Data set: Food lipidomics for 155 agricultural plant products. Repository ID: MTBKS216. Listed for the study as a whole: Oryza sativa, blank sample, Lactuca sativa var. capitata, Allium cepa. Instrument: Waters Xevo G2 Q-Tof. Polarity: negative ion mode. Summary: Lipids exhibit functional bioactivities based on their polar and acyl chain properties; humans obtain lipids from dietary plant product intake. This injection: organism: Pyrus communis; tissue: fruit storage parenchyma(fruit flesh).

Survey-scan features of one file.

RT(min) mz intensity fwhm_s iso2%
5.52 857.698 4.6e2 1 -
5.53 692.438 4.0e2 3 -
5.53 489.431 4.0e2 2 -
5.53 970.690 2.0e2 2 -
5.53 324.717 1.7e2 1 -
5.53 231.930 1.5e2 3 -
5.54 802.557 2.6e2 2 -
5.55 954.665 3.0e2 2 -
5.55 955.650 2.6e2 3 -
5.55 856.558 2.3e2 2 -
5.55 860.625 2.1e2 1 -
5.55 320.718 4.2e2 5 -
5.55 866.599 3.4e2 2 -
5.55 1019.689 2.6e2 2 -
5.56 670.463 3.9e2 3 -
5.56 195.809 2.4e2 4 -
5.56 898.528 1.4e2 1 -
5.56 1049.700 1.2e2 2 -
5.56 904.694 2.7e2 1 -
5.57 197.808 2.7e2 2 -
5.57 130.042 1.3e2 3 -
5.57 694.451 3.2e2 4 -
5.57 257.820 2.6e2 1 -
5.57 119.023 1.2e2 5 -
5.57 137.008 1.2e2 3 -
5.57 219.851 3.4e2 2 -
5.57 101.931 2.5e2 1 -
5.57 148.054 2.0e2 3 -
5.58 826.556 2.8e2 2 -
5.58 219.845 2.5e2 4 -
5.58 123.054 2.3e2 2 -
5.58 860.644 2.2e2 3 -
5.59 1059.724 2.2e2 2 -
5.59 137.031 3.4e2 2 -
5.59 694.444 2.4e2 2 -
5.60 754.433 2.2e2 2 -
5.60 828.607 1.9e2 2 -
5.60 883.597 1.3e2 3 -
5.60 99.926 1.3e2 4 -
5.60 804.558 2.5e2 2 -
